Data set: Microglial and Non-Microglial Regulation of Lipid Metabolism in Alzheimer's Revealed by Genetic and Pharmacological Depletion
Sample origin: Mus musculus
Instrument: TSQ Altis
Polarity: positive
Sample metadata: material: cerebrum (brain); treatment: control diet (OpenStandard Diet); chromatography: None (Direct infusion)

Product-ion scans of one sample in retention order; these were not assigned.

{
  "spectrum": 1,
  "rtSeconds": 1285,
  "Mz": [806.720, 692.447, 816.649, 693.577, 834.808, 832.840, 817.655, 819.665, 831.536, 807.894, 835.759, 821.645, 750.076, 806.183, 815.868, 795.730, 833.724, 752.538, 735.833, 814.599, 809.720, 637.750],
  "height": [100, 93, 66, 58, 48, 44, 35, 35, 34, 31, 28, 26, 25, 21, 21, 20, 20, 19, 19, 16, 16, 16]
}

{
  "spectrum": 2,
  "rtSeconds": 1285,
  "Mz": [816.706, 692.510, 818.789, 820.875, 834.753, 806.594, 817.722, 693.649, 734.735, 805.494, 694.584, 814.783, 833.953, 804.597, 819.468, 831.001, 751.584, 815.501, 832.503, 681.357, 782.506, 792.022],
  "height": [100, 90, 39, 34, 31, 27, 25, 19, 18, 15, 14, 13, 12, 11, 11, 10, 10, 9, 8, 8, 8, 7]
}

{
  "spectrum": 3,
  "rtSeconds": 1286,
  "Mz": [816.735, 692.665, 806.568, 818.705, 790.956, 693.614, 819.687, 834.753, 807.682, 694.649, 832.901, 627.167, 777.667, 637.250, 830.840, 835.736, 817.780, 845.468, 676.417, 831.750, 821.768, 778.841],
  "height": [100, 97, 82, 64, 63, 52, 51, 38, 29, 28, 27, 26, 19, 18, 17, 17, 16, 15, 15, 14, 14, 14]
}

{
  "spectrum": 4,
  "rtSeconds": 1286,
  "Mz": [816.739, 817.589, 692.499, 819.606, 832.618, 808.758, 790.772, 806.664, 835.677, 802.966, 805.887, 818.689, 834.701, 820.774, 809.683, 745.680, 691.667, 767.534, 807.537, 749.458, 833.901, 693.355],
  "height": [100, 77, 64, 45, 39, 38, 33, 32, 27, 27, 25, 23, 23, 18, 17, 16, 15, 15, 15, 15, 14, 12]
}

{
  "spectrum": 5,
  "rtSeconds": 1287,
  "Mz": [816.620, 692.667, 818.800, 817.704, 723.507, 806.781, 693.539, 835.721, 694.447, 780.500, 832.925, 815.712, 734.562, 791.772, 834.773, 792.588, 819.860, 773.833, 767.453, 777.501, 793.797, 790.995],
  "height": [100, 94, 82, 59, 51, 49, 44, 38, 36, 31, 29, 29, 26, 25, 23, 21, 19, 18, 18, 18, 17, 17]
}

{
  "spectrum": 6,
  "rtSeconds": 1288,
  "Mz": [816.731, 692.713, 806.687, 693.443, 834.808, 818.744, 835.579, 820.773, 832.721, 821.759, 833.652, 817.605, 822.585, 778.716, 807.872, 791.756, 734.464, 803.542, 808.625, 805.782, 793.786, 772.951],
  "height": [100, 71, 70, 46, 43, 39, 35, 35, 34, 28, 26, 25, 24, 23, 22, 21, 16, 16, 16, 16, 16, 16]
}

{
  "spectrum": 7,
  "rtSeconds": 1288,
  "Mz": [816.770, 692.555, 817.710, 832.724, 834.766, 835.768, 814.886, 807.644, 790.823, 806.706, 820.643, 788.888, 767.407, 804.822, 693.490, 818.753, 792.152, 694.460, 833.636, 776.418, 819.639, 873.335],
  "height": [100, 81, 60, 47, 44, 34, 33, 32, 31, 29, 27, 26, 24, 23, 23, 23, 20, 15, 15, 9, 9, 9]
}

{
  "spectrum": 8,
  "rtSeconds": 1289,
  "Mz": [816.675, 692.470, 834.655, 806.633, 832.681, 833.614, 817.682, 818.957, 723.504, 814.805, 819.766, 792.656, 830.667, 693.637, 792.000, 807.500, 828.584, 836.668, 805.812, 751.652, 734.611, 790.934],
  "height": [100, 93, 46, 41, 37, 27, 26, 17, 14, 13, 12, 12, 12, 11, 11, 11, 10, 10, 10, 10, 10, 9]
}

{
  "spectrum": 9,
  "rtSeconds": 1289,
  "Mz": [816.681, 817.683, 692.553, 818.676, 808.583, 820.779, 693.660, 789.041, 806.671, 832.639, 735.850, 819.658, 804.614, 857.252, 809.767, 834.675, 719.086, 707.500, 802.583, 833.788, 748.796, 805.833],
  "height": [100, 67, 50, 44, 38, 31, 31, 27, 25, 24, 24, 19, 17, 15, 14, 14, 13, 12, 12, 10, 10, 10]
}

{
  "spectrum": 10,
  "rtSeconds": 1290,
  "Mz": [816.669, 692.456, 817.694, 832.726, 834.596, 733.989, 804.763, 820.882, 835.773, 752.336, 693.576, 806.579, 775.586, 805.754, 818.548, 836.687, 807.907, 739.500, 819.921, 791.801, 815.375, 789.000],
  "height": [100, 86, 64, 53, 42, 41, 40, 26, 26, 22, 20, 20, 17, 17, 15, 15, 14, 13, 13, 12, 11, 10]
}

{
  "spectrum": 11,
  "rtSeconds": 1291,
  "Mz": [692.630, 817.704, 816.659, 832.858, 805.701, 802.754, 818.796, 820.655, 804.825, 834.751, 835.628, 822.667, 806.794, 798.835, 821.685, 836.780, 807.803, 723.178, 694.659, 762.751, 791.851, 837.842],
  "height": [100, 74, 67, 36, 23, 22, 21, 20, 19, 19, 15, 14, 13, 12, 11, 9, 7, 7, 7, 6, 6, 5]
}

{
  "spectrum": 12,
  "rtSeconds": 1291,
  "Mz": [816.725, 817.713, 818.713, 692.554, 832.604, 805.437, 834.780, 693.549, 790.658, 815.564, 835.872, 819.942, 791.941, 777.758, 694.750, 807.561, 793.877, 802.750, 788.533, 836.833, 819.430, 814.718],
  "height": [100, 78, 72, 64, 41, 34, 29, 28, 26, 21, 21, 20, 20, 20, 19, 18, 15, 14, 12, 11, 11, 10]
}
